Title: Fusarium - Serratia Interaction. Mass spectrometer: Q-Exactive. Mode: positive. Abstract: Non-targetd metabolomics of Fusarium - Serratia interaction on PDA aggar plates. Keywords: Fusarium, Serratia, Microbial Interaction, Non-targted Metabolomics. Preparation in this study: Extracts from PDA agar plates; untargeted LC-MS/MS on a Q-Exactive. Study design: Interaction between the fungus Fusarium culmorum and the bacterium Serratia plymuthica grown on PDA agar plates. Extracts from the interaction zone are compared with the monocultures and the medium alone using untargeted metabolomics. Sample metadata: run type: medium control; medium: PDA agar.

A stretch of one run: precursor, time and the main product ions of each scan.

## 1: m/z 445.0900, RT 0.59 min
High (>40%):
158.997 177.007 219.018
Mid (10-40%):
98.975 144.981 162.992 205.002 265.023 279.039
Low (<10%):
116.986 134.996 140.068 223.013 249.028 283.034 339.060

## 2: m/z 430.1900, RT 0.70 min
High (>40%):
317.102 319.154
Mid (10-40%):
186.008 204.018 206.070 224.081 271.097 299.091
Low (<10%):
86.097 132.102 136.062 140.002 158.013 188.060 189.044 222.029 289.108 301.143 335.113 337.165 340.118 430.185

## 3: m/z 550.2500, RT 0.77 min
High (>40%):
316.137
Mid (10-40%):
257.101 258.042
Low (<10%):
86.097 143.032 154.085 196.095 218.115 317.141

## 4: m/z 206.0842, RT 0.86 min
High (>40%):
132.066 133.032 160.079 206.082
Mid (10-40%):
86.060 104.053 112.076 146.064
Low (<10%):
80.050 87.026 98.060 100.039 102.055 114.055 128.071 142.050 146.027 160.123

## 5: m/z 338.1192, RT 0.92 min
High (>40%):
176.066
Mid (10-40%):
218.077 248.087 338.120
Low (<10%):
188.066 254.122

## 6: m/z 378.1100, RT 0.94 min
High (>40%):
248.081
Mid (10-40%):
206.070 224.081 230.070 242.070 260.080 266.091 272.080
Low (<10%):
128.986 170.997 186.080 188.060 198.079 204.091 216.091 228.091 246.100 262.096 278.091 290.091 342.176 350.114

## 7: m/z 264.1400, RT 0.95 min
High (>40%):
200.128 228.123 246.134
Mid (10-40%):
86.097 131.058 182.118 218.139
Low (<10%):
88.040 99.044 108.045 120.894 164.107 210.112 246.159

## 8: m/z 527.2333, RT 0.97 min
High (>40%):
316.137
Mid (10-40%):
143.032 196.095
Low (<10%):
201.061

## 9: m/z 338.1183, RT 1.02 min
High (>40%):
176.066 218.077
Mid (10-40%):
248.088 338.121
Low (<10%):
174.087

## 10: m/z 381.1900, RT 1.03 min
High (>40%):
297.145
Mid (10-40%):
86.097 184.061 219.134 327.155 345.165 363.177
Low (<10%):
96.045 110.060 127.039 131.034 136.040 149.091 164.107 168.064 172.860 201.124 212.128 230.139 281.149 288.086

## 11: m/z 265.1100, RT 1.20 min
High (>40%):
122.071
Mid (10-40%):
98.975 144.048 158.997
Low (<10%):
81.045 116.986 134.997 144.981 162.991 177.007 205.003

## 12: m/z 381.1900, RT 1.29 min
High (>40%):
297.144
Mid (10-40%):
327.156 345.167
Low (<10%):
86.096 98.059 110.060 118.086 136.039 136.063 164.108 182.030 184.060 207.994 210.186 219.135 243.134 250.000 254.133 281.148 340.037 363.178 375.209

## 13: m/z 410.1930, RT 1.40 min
High (>40%):
290.147 410.190
Mid (10-40%):
248.137
Low (<10%):
143.032 374.167

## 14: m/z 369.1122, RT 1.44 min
High (>40%):
222.044 240.055 369.114
Mid (10-40%):
176.039
Low (<10%):
78.089 120.081 178.054 183.033 196.064 204.033 207.992 208.995 245.059 323.025 341.039 351.101

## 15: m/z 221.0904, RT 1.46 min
High (>40%):
90.977 221.090
Mid (10-40%):
175.087
Low (<10%):
91.913 158.061 160.922 189.013 200.853 200.874

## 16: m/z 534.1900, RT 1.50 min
High (>40%):
222.044 369.112
Mid (10-40%):
240.055
Low (<10%):
176.039 204.034 351.102 387.124

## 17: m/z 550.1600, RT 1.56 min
High (>40%):
385.085
Mid (10-40%):
120.081 176.016 222.021 238.017 339.079 367.077
Low (<10%):
192.011 220.006 227.225 300.188 323.083 396.713

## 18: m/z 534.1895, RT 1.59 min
High (>40%):
222.044 369.113
Mid (10-40%):
240.055
Low (<10%):
176.038 178.054 204.034 351.102 387.123

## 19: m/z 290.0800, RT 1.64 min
High (>40%):
141.039 230.079 272.021
Mid (10-40%):
188.068 192.911 248.901 266.911
Low (<10%):
86.097 105.026 129.111 142.048 173.130 174.900 187.145 210.922 215.036 220.906 238.916

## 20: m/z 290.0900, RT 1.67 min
High (>40%):
290.089
Mid (10-40%):
141.040 230.079
Low (<10%):
84.960 90.876 111.044 142.047 174.899 186.089 188.068 192.910 210.089 210.921 228.099 238.916 248.900 266.910 272.019

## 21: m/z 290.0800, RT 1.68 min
High (>40%):
141.040 230.079 272.021
Mid (10-40%):
188.068 192.910 248.901
Low (<10%):
83.011 84.926 84.960 142.047 145.154 152.817 181.097 200.067 210.089 210.922 220.907 266.911

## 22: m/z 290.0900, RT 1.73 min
High (>40%):
230.079
Mid (10-40%):
84.960 141.039 188.068 220.906 248.901 266.910 272.020
Low (<10%):
122.985 126.056 142.048 168.078 174.901 186.088 187.144 192.911 200.068 210.089 210.921 228.099 245.096 254.079

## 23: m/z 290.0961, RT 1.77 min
High (>40%):
230.079 290.097
Mid (10-40%):
141.040 248.901
Low (<10%):
84.960 86.096 122.861 142.048 143.047 174.900 181.097 187.143 188.068 192.911 210.089 220.906 230.100 238.915 246.111 254.079 266.911 272.020

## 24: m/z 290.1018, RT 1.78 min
High (>40%):
230.079 290.102
Mid (10-40%):
141.040 192.910 248.900
Low (<10%):
83.011 84.960 86.096 142.047 143.118 181.097 187.145 188.068 200.069 210.089 210.921 220.906 230.100 245.094 246.111 266.911 272.020

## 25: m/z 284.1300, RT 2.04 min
High (>40%):
284.126
Mid (10-40%):
152.057 202.098 220.109 222.087 248.104 266.114
Low (<10%):
153.041 176.082 185.041 190.097 191.118 210.087 217.199 224.103 236.104 238.119 256.130 265.902 269.064 273.282 275.329

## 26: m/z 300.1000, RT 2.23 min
High (>40%):
268.166 300.097
Mid (10-40%):
115.037 209.129 250.155 282.181
Low (<10%):
88.016 101.132 251.142 286.975

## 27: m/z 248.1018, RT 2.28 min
High (>40%):
248.101
Mid (10-40%):
224.929 230.079
Low (<10%):
75.023 86.097 156.067 184.044 184.060 202.143 212.054 230.048

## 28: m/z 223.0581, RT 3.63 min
High (>40%):
120.081 223.058
Mid (10-40%):
166.086 177.101
Low (<10%):
144.081 145.085 149.059

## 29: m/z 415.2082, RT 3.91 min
High (>40%):
415.205
Mid (10-40%):
253.152 270.132 295.163 331.129 379.185
Low (<10%):
120.081 140.068 143.032 168.895 180.099 196.095 201.061 208.093 236.125 265.152 277.152 280.113 316.138 325.068

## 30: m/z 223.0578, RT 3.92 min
High (>40%):
120.081 166.086 223.058
Mid (10-40%):
177.103
Low (<10%):
87.044 137.107 188.071 205.050
